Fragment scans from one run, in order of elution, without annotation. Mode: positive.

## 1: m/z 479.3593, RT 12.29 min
#           m/z (Th)    norm. int.
===================================
1           273.2052    3
2           293.2984    3
3           317.3014    3
4           391.3752    4
5           392.3162    100
6           393.3224    3
7           397.3258    6
8           417.2191    3
9           419.3239    13
10          421.3877    5
11          435.1534    4
12          461.2646    29
13          462.3979    7
14          470.4107    4

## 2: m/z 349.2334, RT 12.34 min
#           m/z (Th)    norm. int.
===================================
1           136.0089    11
2           149.1321    9
3           215.1445    7
4           233.2756    7
5           265.1967    11
6           275.3270    6
7           289.3272    15
8           291.3159    24
9           305.2495    8
10          307.3145    16
11          313.3810    7
12          315.2860    7
13          331.2896    100
14          332.2976    7

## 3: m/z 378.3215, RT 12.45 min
#           m/z (Th)    norm. int.
===================================
1           109.9874    33
2           127.1281    29
3           128.9537    100
4           157.0763    30
5           204.9833    23
6           308.1861    30

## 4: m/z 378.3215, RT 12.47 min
#           m/z (Th)    norm. int.
===================================
1           73.0899     4
2           145.0522    16
3           217.1667    7
4           289.1768    25
5           360.3337    12
6           361.2917    100
7           378.3196    5

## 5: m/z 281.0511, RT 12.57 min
#           m/z (Th)    norm. int.
===================================
1           123.1436    9
2           139.0694    6
3           145.1100    5
4           149.0802    5
5           151.1149    6
6           165.1377    7
7           169.0860    6
8           197.0589    7
9           207.1375    13
10          235.1920    7
11          237.2250    5
12          245.2303    24
13          249.2381    7
14          263.2562    100

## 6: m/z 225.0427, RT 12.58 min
#           m/z (Th)    norm. int.
===================================
1           105.0333    18
2           108.9043    4
3           109.1008    3
4           123.1172    3
5           147.0436    3
6           166.9573    100
7           183.1131    2
8           184.8893    5
9           184.9684    6
10          207.1725    4
11          209.0289    5

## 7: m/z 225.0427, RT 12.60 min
#           m/z (Th)    norm. int.
===================================
1           83.1050     8
2           97.0565     7
3           105.0443    11
4           123.0063    7
5           151.0815    8
6           163.2038    5
7           165.0279    5
8           169.1327    11
9           179.2129    30
10          189.1659    8
11          197.0677    7
12          207.0800    100
13          208.0317    12
14          209.0216    18

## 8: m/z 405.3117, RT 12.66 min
#           m/z (Th)    norm. int.
===================================
1           169.0621    36
2           170.1146    100
3           185.0920    7
4           229.1997    6
5           291.2346    6
6           304.1217    6
7           306.2620    7
8           345.1553    9
9           346.9986    13
10          349.1260    18
11          360.3297    9
12          387.3273    59
13          388.2642    22
14          397.1159    16

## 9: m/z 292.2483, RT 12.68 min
#           m/z (Th)    norm. int.
===================================
1           113.0597    17
2           114.9269    12
3           128.9534    100
4           207.1089    11
5           215.7907    12
6           234.9154    14

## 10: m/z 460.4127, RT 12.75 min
#           m/z (Th)    norm. int.
===================================
1           140.0572    6
2           209.1703    3
3           235.2844    3
4           321.3001    34
5           322.2483    4
6           341.1965    3
7           347.3513    8
8           348.3618    100
9           400.1066    4
10          404.3098    3
11          415.3672    3
12          425.2255    3
13          442.3630    5
14          443.3991    11

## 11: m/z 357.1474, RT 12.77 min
#           m/z (Th)    norm. int.
===================================
1           155.0358    19
2           197.0020    15
3           209.1727    16
4           235.2847    22
5           255.2474    35
6           275.0213    12
7           297.2138    24
8           299.2360    16
9           301.3207    19
10          321.2419    22
11          329.3157    15
12          339.3938    100
13          341.1271    71
14          342.1396    12

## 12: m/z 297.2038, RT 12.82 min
#           m/z (Th)    norm. int.
===================================
1           135.0423    5
2           137.0559    3
3           181.1879    6
4           189.1876    3
5           205.2047    9
6           219.1606    26
7           223.1893    5
8           237.2006    12
9           239.2719    4
10          251.2270    9
11          261.1916    14
12          265.2563    4
13          279.2383    100
14          281.1169    6

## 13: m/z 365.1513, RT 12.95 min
#           m/z (Th)    norm. int.
===================================
1           203.1640    9
2           211.2235    9
3           271.2372    7
4           281.0656    19
5           292.1743    8
6           303.1967    10
7           305.1421    12
8           307.3493    47
9           319.3514    13
10          320.3820    7
11          321.1055    12
12          333.2975    14
13          347.3790    100
14          348.2289    20

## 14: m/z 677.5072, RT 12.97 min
#           m/z (Th)    norm. int.
===================================
1           375.4097    9
2           426.2074    8
3           474.5125    26
4           538.4829    100
5           539.5369    7
6           556.5356    8
7           565.5746    40
8           572.6225    16
9           619.4669    7
10          630.7064    14
11          633.6122    7
12          643.8401    16
13          645.7729    28
14          659.5791    5

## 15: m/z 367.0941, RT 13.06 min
#           m/z (Th)    norm. int.
===================================
1           128.9534    12
2           149.0592    19
3           155.1059    15
4           159.0420    13
5           193.1591    7
6           219.1717    8
7           237.1854    11
8           245.1176    22
9           303.2672    41
10          313.2517    9
11          321.1811    11
12          321.2765    11
13          331.2625    100
14          349.2735    37

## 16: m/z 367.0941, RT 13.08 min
#           m/z (Th)    norm. int.
===================================
1           237.2076    3
2           245.1228    18
3           295.1762    2
4           303.2848    4
5           307.2605    6
6           309.0182    45
7           311.1928    2
8           321.2358    30
9           323.1040    4
10          331.2143    9
11          332.3717    2
12          340.1133    20
13          349.2630    100
14          350.2404    4

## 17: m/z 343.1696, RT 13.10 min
#           m/z (Th)    norm. int.
===================================
1           104.9796    30
2           160.0875    14
3           209.1073    13
4           221.1236    61
5           223.0708    50
6           239.1978    23
7           243.0246    20
8           261.0840    14
9           265.0757    16
10          283.0825    18
11          307.2124    39
12          312.9699    15
13          325.2789    100
14          326.1140    16

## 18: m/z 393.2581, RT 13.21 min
#           m/z (Th)    norm. int.
===================================
1           128.9535    4
2           207.1138    3
3           208.1161    3
4           225.1426    2
5           291.1866    2
6           308.1968    28
7           309.2001    100
8           375.2469    54
9           376.2592    3
10          393.2587    28

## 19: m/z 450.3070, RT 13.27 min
#           m/z (Th)    norm. int.
===================================
1           257.1601    9
2           309.3769    7
3           310.1829    8
4           338.3825    7
5           365.0460    13
6           369.3771    9
7           391.3063    14
8           392.3303    100
9           393.2364    8
10          405.3407    25
11          415.3827    8
12          432.3524    68
13          433.3972    23
14          442.2222    11

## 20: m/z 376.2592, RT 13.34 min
#           m/z (Th)    norm. int.
===================================
1           289.3168    18
2           292.1599    41
3           293.2818    43
4           294.2586    14
5           295.2477    39
6           302.3423    26
7           306.2134    25
8           313.1867    18
9           317.2124    22
10          318.3049    16
11          331.3419    16
12          342.1508    13
13          358.2811    100
14          359.3774    55

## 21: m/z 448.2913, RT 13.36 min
#           m/z (Th)    norm. int.
===================================
1           85.0647     3
2           141.1105    6
3           308.1732    4
4           309.2527    3
5           318.3301    4
6           336.3383    3
7           390.2222    100
8           402.8965    8
9           404.1757    4
10          405.2448    5
11          430.1589    16
12          431.3127    13
13          432.1391    6
14          440.1811    9

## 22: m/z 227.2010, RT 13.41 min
#           m/z (Th)    norm. int.
===================================
1           109.1016    4
2           111.1166    9
3           118.0132    3
4           120.0772    4
5           125.1326    7
6           128.9538    13
7           186.9133    7
8           191.1796    9
9           201.9293    5
10          209.1522    4
11          209.1898    5
12          227.2027    100

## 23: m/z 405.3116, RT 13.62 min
#           m/z (Th)    norm. int.
===================================
1           149.0939    2
2           154.0959    3
3           155.1203    6
4           169.0811    53
5           170.0926    100
6           187.1347    26
7           219.1150    8
8           292.1289    21
9           330.2649    3
10          345.2348    4
11          348.3809    3
12          363.0571    3
13          387.2554    18
14          388.4592    6

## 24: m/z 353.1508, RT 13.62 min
#           m/z (Th)    norm. int.
===================================
1           92.8575     5
2           123.1161    6
3           128.9534    21
4           130.0858    22
5           156.1152    5
6           198.1774    4
7           209.0761    7
8           224.2863    4
9           268.8921    6
10          270.2425    44
11          271.2455    15
12          281.2956    5
13          328.8296    4
14          353.1501    100

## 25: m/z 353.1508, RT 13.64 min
#           m/z (Th)    norm. int.
===================================
1           135.0077    7
2           137.0578    7
3           209.0469    20
4           233.1114    19
5           253.1463    7
6           268.8558    8
7           271.1913    24
8           279.2168    10
9           293.1984    17
10          295.1882    23
11          308.2218    7
12          318.2149    8
13          335.2357    100
14          336.3247    32

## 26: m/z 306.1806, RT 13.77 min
#           m/z (Th)    norm. int.
===================================
1           149.0443    10
2           166.1807    8
3           219.2603    8
4           222.1196    57
5           223.1260    53
6           224.0526    11
7           225.2419    11
8           246.1664    15
9           250.2336    10
10          260.2594    12
11          262.1948    8
12          279.1638    14
13          288.1595    100
14          289.1252    26

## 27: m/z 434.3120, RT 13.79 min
#           m/z (Th)    norm. int.
===================================
1           171.1273    22
2           320.9996    73
3           323.0591    100
4           324.0837    41
5           325.1183    28
6           333.8126    24
7           349.0511    30
8           374.1222    40
9           376.2535    33
10          389.2713    67
11          390.1775    28
12          416.2106    88
13          417.3240    67
14          425.8050    57

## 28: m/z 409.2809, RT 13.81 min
#           m/z (Th)    norm. int.
===================================
1           149.0937    11
2           222.2816    6
3           269.1704    6
4           279.8882    8
5           324.1677    7
6           349.3192    22
7           351.2529    27
8           352.1858    7
9           363.3718    7
10          366.1429    6
11          374.2997    11
12          391.2456    100
13          392.2878    11
14          400.8357    9

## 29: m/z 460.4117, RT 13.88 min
#           m/z (Th)    norm. int.
===================================
1           140.0957    13
2           321.2336    19
3           322.3345    6
4           347.3551    8
5           348.3162    100
6           349.3970    12
7           374.9920    13
8           376.3119    18
9           400.4708    5
10          403.2451    7
11          404.3000    9
12          442.3403    8
13          443.3770    14
14          451.8718    6

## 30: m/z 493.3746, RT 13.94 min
#           m/z (Th)    norm. int.
===================================
1           102.0749    40
2           184.1121    8
3           223.0819    7
4           377.3682    9
5           392.3028    100
6           394.4495    17
7           406.4137    8
8           419.4688    11
9           432.9753    22
10          457.0665    8
11          467.0139    10
12          475.3862    70
13          476.3986    31
14          482.3879    15

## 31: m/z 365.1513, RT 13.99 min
#           m/z (Th)    norm. int.
===================================
1           149.1852    9
2           165.1480    20
3           203.0913    25
4           211.2565    8
5           249.2639    20
6           262.3174    9
7           303.2468    14
8           305.3244    100
9           307.3545    45
10          309.1664    15
11          319.2846    25
12          321.3017    15
13          329.3047    16
14          346.7617    12

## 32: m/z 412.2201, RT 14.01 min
#           m/z (Th)    norm. int.
===================================
1           257.0897    5
2           298.0782    2
3           313.1523    18
4           328.1634    2
5           355.1501    100
6           356.1578    66
7           369.2151    3
8           412.2199    41

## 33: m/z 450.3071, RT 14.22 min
#           m/z (Th)    norm. int.
===================================
1           309.3119    4
2           317.1354    3
3           365.1668    3
4           386.9965    18
5           390.3646    8
6           392.2707    100
7           393.1802    4
8           394.2085    3
9           405.1952    8
10          406.1326    6
11          408.3944    4
12          432.3819    15
13          433.4207    10
14          441.6855    7

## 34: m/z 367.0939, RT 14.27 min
#           m/z (Th)    norm. int.
===================================
1           160.0878    4
2           249.1032    8
3           279.2513    3
4           291.2510    4
5           307.2011    16
6           308.9948    100
7           311.1827    7
8           321.2808    7
9           331.3896    5
10          335.0844    5
11          339.3037    9
12          340.1326    25
13          349.2767    65
14          350.3150    4

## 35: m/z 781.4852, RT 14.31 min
#           m/z (Th)    norm. int.
===================================
1           208.0565    14
2           390.2862    100
3           580.7151    29
4           610.4469    13
5           644.4349    16
6           696.9760    36
7           719.0839    13
8           722.3110    17
9           723.7947    18
10          739.5142    21
11          751.3138    13
12          755.1809    13
13          763.2584    24
14          764.6257    24

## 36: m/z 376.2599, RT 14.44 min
#           m/z (Th)    norm. int.
===================================
1           234.2179    4
2           255.2664    4
3           291.1750    7
4           293.2848    15
5           294.2399    5
6           316.2806    7
7           319.1314    12
8           321.1964    4
9           327.2507    5
10          333.0872    4
11          341.4073    4
12          348.2899    5
13          358.3451    100
14          359.3307    11

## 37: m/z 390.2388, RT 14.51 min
#           m/z (Th)    norm. int.
===================================
1           223.0732    4
2           306.2025    100
3           307.1354    18
4           362.2491    5

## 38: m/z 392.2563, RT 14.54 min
#           m/z (Th)    norm. int.
===================================
1           116.0890    2
2           248.2290    3
3           253.0486    2
4           274.8775    2
5           306.1812    17
6           307.1841    47
7           308.1863    100
8           337.8476    3
9           343.4044    3
10          348.2336    3
11          374.2436    14

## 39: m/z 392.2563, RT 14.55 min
#           m/z (Th)    norm. int.
===================================
1           289.2264    3
2           290.2283    5
3           306.2657    9
4           307.2619    32
5           308.2304    34
6           309.1931    3
7           374.3218    100

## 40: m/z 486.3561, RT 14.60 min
#           m/z (Th)    norm. int.
===================================
1           275.1016    10
2           366.4402    12
3           399.4078    100
4           401.1917    47
5           426.4208    24
6           427.1494    10
7           428.3107    18
8           436.0859    14
9           441.4760    23
10          442.7566    18
11          451.5509    12
12          468.4007    64
13          469.3018    52
14          477.4810    24

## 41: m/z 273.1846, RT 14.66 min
#           m/z (Th)    norm. int.
===================================
1           127.0177    4
2           149.1506    5
3           173.2154    9
4           177.1175    5
5           185.1562    3
6           189.1660    7
7           199.0874    3
8           201.1396    3
9           203.1696    2
10          217.0710    32
11          231.0245    11
12          245.2647    5
13          255.2654    100
14          256.1924    9

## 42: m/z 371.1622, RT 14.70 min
#           m/z (Th)    norm. int.
===================================
1           129.0332    11
2           147.1702    20
3           241.2324    16
4           259.2620    87
5           268.3386    66
6           311.3559    11
7           313.3362    13
8           315.2539    16
9           324.6886    9
10          329.3429    13
11          339.1785    11
12          353.2738    62
13          355.1606    100
14          362.3291    17

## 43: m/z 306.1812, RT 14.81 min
#           m/z (Th)    norm. int.
===================================
1           165.0219    18
2           183.1610    26
3           184.1156    44
4           222.2030    69
5           223.1517    100
6           236.1297    7
7           246.1103    22
8           250.3035    9
9           265.0915    6
10          278.2862    19
11          278.9810    6
12          288.1712    82
13          289.2550    31
14          291.0448    6

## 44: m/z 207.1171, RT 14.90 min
#           m/z (Th)    norm. int.
===================================
1           85.0332     5
2           91.0451     27
3           109.0890    5
4           110.9576    3
5           128.9999    100
6           149.0917    2
7           151.1919    6
8           163.0494    3
9           166.0562    7
10          179.0570    2
11          189.1596    27
12          202.9796    5

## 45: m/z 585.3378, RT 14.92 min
#           m/z (Th)    norm. int.
===================================
1           216.1009    35
2           298.3019    24
3           371.2161    85
4           457.2935    15
5           501.1671    17
6           525.2185    41
7           527.4656    11
8           528.2150    13
9           540.5121    12
10          541.5610    16
11          542.8380    20
12          549.3872    13
13          567.7899    72
14          568.6404    100

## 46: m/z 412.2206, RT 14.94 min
#           m/z (Th)    norm. int.
===================================
1           257.0897    4
2           313.1523    20
3           328.1635    2
4           355.1503    100
5           356.1579    78
6           369.2151    5
7           412.2203    71

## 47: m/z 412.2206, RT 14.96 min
#           m/z (Th)    norm. int.
===================================
1           313.2650    10
2           355.2007    32
3           356.1917    100
4           357.1862    4
5           369.2650    14
6           370.3268    2
7           394.2536    4
8           395.4160    3

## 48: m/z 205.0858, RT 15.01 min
#           m/z (Th)    norm. int.
===================================
1           83.9885     11
2           85.0756     10
3           105.1106    10
4           121.1091    26
5           135.0845    62
6           145.1815    66
7           146.9369    33
8           149.0795    100
9           163.1248    56
10          164.0425    17
11          182.0161    19
12          187.1136    35
13          187.9844    26
14          188.9566    13

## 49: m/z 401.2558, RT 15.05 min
#           m/z (Th)    norm. int.
===================================
1           199.0878    10
2           201.1091    10
3           233.1492    7
4           299.2393    14
5           300.2481    36
6           301.2763    100
7           316.0324    7
8           341.0434    16
9           343.0904    15
10          344.3306    8
11          356.3854    27
12          357.2853    11
13          365.4073    12
14          383.3361    35

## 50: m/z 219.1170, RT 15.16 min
#           m/z (Th)    norm. int.
===================================
1           90.9919     100
2           111.0847    3
3           135.1802    6
4           141.0185    40
5           159.1646    4
6           161.0837    3
7           163.0836    14
8           173.1241    4
9           177.0916    8
10          178.0797    6
11          183.1411    2
12          191.0959    8
13          201.1154    25

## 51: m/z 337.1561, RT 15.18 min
#           m/z (Th)    norm. int.
===================================
1           109.0561    33
2           155.2009    33
3           165.2145    26
4           175.1115    28
5           177.0720    24
6           193.1800    35
7           209.2469    25
8           223.2686    46
9           237.2558    25
10          251.2028    100
11          275.3392    28
12          291.2187    58
13          301.3076    89
14          320.2791    37

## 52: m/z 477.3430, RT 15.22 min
#           m/z (Th)    norm. int.
===================================
1           102.0412    26
2           390.1901    63
3           393.0894    68
4           395.1390    19
5           415.2906    15
6           416.1369    15
7           417.1785    34
8           419.2659    26
9           432.4448    53
10          433.3255    30
11          459.2960    90
12          460.3017    100
13          468.7879    96
14          469.4344    67

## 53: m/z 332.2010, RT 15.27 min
#           m/z (Th)    norm. int.
===================================
1           151.0820    11
2           164.1292    11
3           219.0499    19
4           247.0719    37
5           254.0569    13
6           255.0680    23
7           269.2054    11
8           273.2340    18
9           287.1501    29
10          288.1079    21
11          290.2876    10
12          297.0783    24
13          314.3090    100
14          315.2308    70

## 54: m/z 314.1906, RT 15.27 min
#           m/z (Th)    norm. int.
===================================
1           98.1171     5
2           114.9630    5
3           116.8399    6
4           128.9529    19
5           166.0706    6
6           174.9465    7
7           186.1228    9
8           202.9212    25
9           208.8290    7
10          212.2124    6
11          228.9005    9
12          236.0840    5
13          255.8896    100
14          296.2946    26

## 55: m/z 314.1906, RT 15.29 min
#           m/z (Th)    norm. int.
===================================
1           149.1217    3
2           158.1112    4
3           184.1952    4
4           185.1429    3
5           192.1585    3
6           201.1641    3
7           219.1351    46
8           228.9709    6
9           255.1265    3
10          267.1904    3
11          269.2450    4
12          279.2914    5
13          296.2735    63
14          297.1636    100

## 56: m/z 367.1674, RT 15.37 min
#           m/z (Th)    norm. int.
===================================
1           239.2858    3
2           245.1599    6
3           270.7865    3
4           279.1808    4
5           307.2397    10
6           309.1785    100
7           311.2562    9
8           321.3313    3
9           324.2802    3
10          331.3157    9
11          339.3674    5
12          340.1548    31
13          349.2832    56
14          350.2831    4

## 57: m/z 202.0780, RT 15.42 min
#           m/z (Th)    norm. int.
===================================
1           128.9536    1
2           142.1589    13
3           146.1547    1
4           184.2060    1
5           202.0778    100

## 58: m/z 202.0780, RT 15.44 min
#           m/z (Th)    norm. int.
===================================
1           129.0861    7
2           142.0896    100
3           146.1654    4
4           159.0900    9
5           160.2010    11
6           160.9034    4
7           167.0113    7
8           174.1633    8

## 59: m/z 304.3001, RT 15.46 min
#           m/z (Th)    norm. int.
===================================
1           91.0457     17
2           121.1314    27
3           123.0534    100
4           147.1409    24
5           149.1050    19
6           183.1942    14
7           227.2686    11
8           245.1017    15
9           248.2612    23
10          256.2558    10
11          258.2461    32
12          269.2263    30
13          286.3009    75
14          287.2116    21

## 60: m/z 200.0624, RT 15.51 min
#           m/z (Th)    norm. int.
===================================
1           199.0543    2
2           199.1109    1
3           199.1771    1
4           199.9976    1
5           200.0055    1
6           200.0230    1
7           200.0620    100
8           200.1009    1
9           200.1066    1
10          200.1265    1
11          200.1345    1
12          200.1615    2
13          200.2012    11
14          200.2371    7

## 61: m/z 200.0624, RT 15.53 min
#           m/z (Th)    norm. int.
===================================
1           57.0769     9
2           72.0416     29
3           96.0836     22
4           98.1073     9
5           99.8788     14
6           112.0320    17
7           115.1191    11
8           158.1393    11
9           167.1293    11
10          168.1550    8
11          182.0793    69
12          183.1403    100
13          191.0168    11
14          197.0465    12

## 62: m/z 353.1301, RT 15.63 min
#           m/z (Th)    norm. int.
===================================
1           138.0828    20
2           140.1280    11
3           231.1038    15
4           237.1803    13
5           249.0870    14
6           265.1389    15
7           271.1525    11
8           280.2157    11
9           292.9622    18
10          294.9592    19
11          297.2556    25
12          317.2204    24
13          335.3768    100
14          336.3153    50

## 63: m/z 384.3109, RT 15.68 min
#           m/z (Th)    norm. int.
===================================
1           227.1722    65
2           262.2811    13
3           263.1791    14
4           296.3542    11
5           298.9158    14
6           302.1506    12
7           303.3257    12
8           321.3766    26
9           324.4030    16
10          338.7709    21
11          340.3441    9
12          349.1203    17
13          366.2841    100
14          367.2455    46

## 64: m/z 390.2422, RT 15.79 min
#           m/z (Th)    norm. int.
===================================
1           128.9533    13
2           172.1040    4
3           192.9037    4
4           213.8233    3
5           245.8568    4
6           263.9068    4
7           277.9738    4
8           280.3189    4
9           288.8629    6
10          291.7079    4
11          296.2473    4
12          306.1810    100

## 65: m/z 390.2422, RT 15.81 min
#           m/z (Th)    norm. int.
===================================
1           165.0164    4
2           207.1514    7
3           239.2188    4
4           306.2354    100
5           307.3145    18
6           309.0232    6
7           330.1502    5
8           344.6655    4
9           345.3564    8
10          355.1597    7
11          363.3635    4
12          372.3865    21
13          373.3935    11
14          381.3198    6

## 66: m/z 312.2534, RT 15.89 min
#           m/z (Th)    norm. int.
===================================
1           104.9158    15
2           136.0161    2
3           183.0319    100
4           209.0692    4
5           227.0909    2
6           234.2660    5
7           252.2235    4
8           270.3213    5
9           281.2205    3
10          294.1668    20
11          295.2842    9

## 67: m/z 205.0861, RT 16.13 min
#           m/z (Th)    norm. int.
===================================
1           133.1408    8
2           135.0367    62
3           145.0250    23
4           146.8376    4
5           149.0776    100
6           163.1149    38
7           163.9725    66
8           187.2097    28
9           203.0520    9

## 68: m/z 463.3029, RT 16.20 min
#           m/z (Th)    norm. int.
===================================
1           164.9405    6
2           325.2322    6
3           347.2966    6
4           376.3602    19
5           389.4204    6
6           403.1295    26
7           404.3141    6
8           405.2640    100
9           427.4561    7
10          428.4552    7
11          445.3376    44
12          446.1999    65
13          454.8267    100
14          455.4535    40

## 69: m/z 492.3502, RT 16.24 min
#           m/z (Th)    norm. int.
===================================
1           364.3584    8
2           405.2961    100
3           429.3012    3
4           432.3868    3
5           434.2845    14
6           445.4936    3
7           446.6538    4
8           447.4039    7
9           454.1901    3
10          457.4153    3
11          474.4024    10
12          475.3966    49
13          483.8724    15
14          484.5023    14

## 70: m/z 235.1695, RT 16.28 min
#           m/z (Th)    norm. int.
===================================
1           118.0496    72
2           122.9561    15
3           128.8970    21
4           135.0774    20
5           137.0781    15
6           151.1555    23
7           161.0421    31
8           165.0139    42
9           171.0361    12
10          175.0379    12
11          179.1315    67
12          189.1264    30
13          193.1107    30
14          217.1998    100

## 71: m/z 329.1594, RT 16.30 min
#           m/z (Th)    norm. int.
===================================
1           98.9840     100
2           110.0785    6
3           123.8488    6
4           128.9530    15
5           129.8438    6
6           149.0598    9
7           174.9909    10
8           187.1117    35
9           205.1154    6
10          209.0965    11
11          226.8859    13
12          257.0700    6
13          268.2632    90
14          291.7502    8

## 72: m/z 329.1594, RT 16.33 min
#           m/z (Th)    norm. int.
===================================
1           175.0727    5
2           176.9130    5
3           187.0764    7
4           207.1599    6
5           209.1662    10
6           213.0939    21
7           217.0158    25
8           251.0467    17
9           253.0607    30
10          259.2267    9
11          268.2533    29
12          269.0864    33
13          273.0656    100
14          311.2047    12

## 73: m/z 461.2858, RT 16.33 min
#           m/z (Th)    norm. int.
===================================
1           116.0539    61
2           118.0287    54
3           124.0984    47
4           128.9534    100
5           136.1279    55
6           140.1442    73
7           184.9844    60
8           301.7490    60
9           348.2853    78
10          427.3321    56

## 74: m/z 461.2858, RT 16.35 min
#           m/z (Th)    norm. int.
===================================
1           140.1226    34
2           339.2659    28
3           348.3436    96
4           376.1404    15
5           377.0519    15
6           401.2683    31
7           403.2892    29
8           405.3911    30
9           416.3997    17
10          419.1925    18
11          425.2959    30
12          430.3776    25
13          443.2885    100
14          444.2610    65

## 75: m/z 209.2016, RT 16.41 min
#           m/z (Th)    norm. int.
===================================
1           95.0295     3
2           99.0687     4
3           121.0140    4
4           130.1527    4
5           131.0861    2
6           135.1108    12
7           139.1251    12
8           149.1315    18
9           151.1255    6
10          163.1930    9
11          167.1707    10
12          168.0669    11
13          191.1751    100
14          194.0746    5

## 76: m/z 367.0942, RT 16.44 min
#           m/z (Th)    norm. int.
===================================
1           148.9749    4
2           160.0403    6
3           219.2425    4
4           225.1147    5
5           265.1859    6
6           279.1938    6
7           307.3567    14
8           309.0061    100
9           311.3308    7
10          322.9427    6
11          335.3123    7
12          340.1413    32
13          349.2607    63
14          350.3882    14

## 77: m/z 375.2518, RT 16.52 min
#           m/z (Th)    norm. int.
===================================
1           255.2840    7
2           259.0785    29
3           274.1560    74
4           275.1529    8
5           291.1817    100
6           292.2343    8
7           317.2175    13
8           318.1888    20
9           330.2832    4
10          331.2486    7
11          332.2189    5
12          333.2531    7
13          357.3597    17
14          358.1812    7

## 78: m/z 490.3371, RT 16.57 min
#           m/z (Th)    norm. int.
===================================
1           135.9983    37
2           378.3856    23
3           380.4465    18
4           403.3600    28
5           405.1369    31
6           428.3195    18
7           429.9738    33
8           432.3907    24
9           445.2113    32
10          454.9283    31
11          462.3165    18
12          473.4012    100
13          474.2506    20
14          475.2537    19

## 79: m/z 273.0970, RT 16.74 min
#           m/z (Th)    norm. int.
===================================
1           135.1534    4
2           149.1246    7
3           157.0052    8
4           159.1496    5
5           173.1954    7
6           177.1965    4
7           189.1628    10
8           213.2398    9
9           215.0660    5
10          217.1159    100
11          231.1746    5
12          238.2575    4
13          255.3092    42
14          256.1042    5

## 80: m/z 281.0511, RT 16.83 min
#           m/z (Th)    norm. int.
===================================
1           97.0886     4
2           121.1395    3
3           139.0927    6
4           193.1363    5
5           197.1305    4
6           199.2097    3
7           207.1480    3
8           223.2244    7
9           235.2508    16
10          239.2610    3
11          245.2389    24
12          262.3121    4
13          263.2279    100
14          264.1949    9

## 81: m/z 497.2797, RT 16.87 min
#           m/z (Th)    norm. int.
===================================
1           311.0576    3
2           343.1659    4
3           437.1826    8
4           439.3718    4
5           440.4330    4
6           441.3169    100
7           442.3849    15
8           451.3702    3
9           452.6957    6
10          453.4622    5
11          478.7043    3
12          479.4993    12
13          480.5247    6
14          488.9336    5

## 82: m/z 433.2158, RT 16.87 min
#           m/z (Th)    norm. int.
===================================
1           98.9839     100
2           105.0333    18
3           127.9107    6
4           128.9532    14
5           133.0860    10
6           143.9796    6
7           161.1901    5
8           193.1013    40
9           208.9528    19
10          210.9501    27
11          236.9265    5
12          267.1966    7
13          363.2423    6
14          414.8861    5

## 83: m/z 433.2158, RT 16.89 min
#           m/z (Th)    norm. int.
===================================
1           105.0988    14
2           210.9193    8
3           289.3212    9
4           313.2180    13
5           319.0584    8
6           320.9396    41
7           322.9990    31
8           340.2672    11
9           347.6878    9
10          373.3546    12
11          391.2957    8
12          415.2454    100
13          416.2869    26
14          424.8528    93

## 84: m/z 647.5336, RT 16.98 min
#           m/z (Th)    norm. int.
===================================
1           139.9838    5
2           460.5115    6
3           508.4209    70
4           509.4418    4
5           526.6230    9
6           535.4264    100
7           536.4291    7
8           547.5343    6
9           562.3077    7
10          600.5738    39
11          601.6946    3
12          629.6058    8
13          630.5825    4
14          638.8843    3

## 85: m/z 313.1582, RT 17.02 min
#           m/z (Th)    norm. int.
===================================
1           91.0511     26
2           129.0356    3
3           149.0316    6
4           207.1013    5
5           217.1070    92
6           235.0750    30
7           271.3262    3
8           284.3232    3
9           295.1660    100
10          296.3048    3

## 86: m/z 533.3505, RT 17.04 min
#           m/z (Th)    norm. int.
===================================
1           273.7160    16
2           356.4339    27
3           421.4618    16
4           436.3828    12
5           451.2689    21
6           471.2270    13
7           473.3051    26
8           475.3046    58
9           477.3320    21
10          488.1421    19
11          489.2585    11
12          515.4753    100
13          516.5583    56
14          525.1666    54

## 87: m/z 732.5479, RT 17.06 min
#           m/z (Th)    norm. int.
===================================
1           117.0904    5
2           128.9530    4
3           133.0858    43
4           177.1116    12
5           184.0733    100
6           261.3258    4
7           302.9183    3
8           311.0930    3
9           354.6997    3
10          399.1465    4
11          413.5060    4
12          465.8439    4
13          646.7889    4
14          684.5322    4

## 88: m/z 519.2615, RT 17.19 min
#           m/z (Th)    norm. int.
===================================
1           238.1596    2
2           321.2181    2
3           363.1344    3
4           397.2045    3
5           441.2603    2
6           460.7880    3
7           461.4242    4
8           474.8296    6
9           489.5941    3
10          501.4674    16
11          503.2942    3
12          511.0020    2
13          512.8257    2
14          519.2654    100

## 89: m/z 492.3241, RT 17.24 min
#           m/z (Th)    norm. int.
===================================
1           447.5434    4
2           474.4695    13
3           475.4379    100
4           484.2557    15

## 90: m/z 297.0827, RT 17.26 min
#           m/z (Th)    norm. int.
===================================
1           119.1215    5
2           139.1620    6
3           151.1711    6
4           165.1471    4
5           167.0755    5
6           179.0869    8
7           181.1211    10
8           205.1300    6
9           219.0496    44
10          237.2596    9
11          251.2333    11
12          261.3248    14
13          279.2297    68
14          281.0595    100

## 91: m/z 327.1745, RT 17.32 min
#           m/z (Th)    norm. int.
===================================
1           70.0955     8
2           151.0642    6
3           169.0717    100
4           175.0603    7
5           207.1276    72
6           209.1147    6
7           214.1913    23
8           225.1063    15
9           231.1513    6
10          249.1641    12
11          251.0390    57
12          267.1455    9
13          283.2105    7
14          309.2062    36

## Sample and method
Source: Homo sapiens
MS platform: LTQ Orbitrap Velos
Material: primary lung fibroblasts
Time: 24 h
Method: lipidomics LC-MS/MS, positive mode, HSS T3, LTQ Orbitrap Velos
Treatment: mock infection (no virus)
Study: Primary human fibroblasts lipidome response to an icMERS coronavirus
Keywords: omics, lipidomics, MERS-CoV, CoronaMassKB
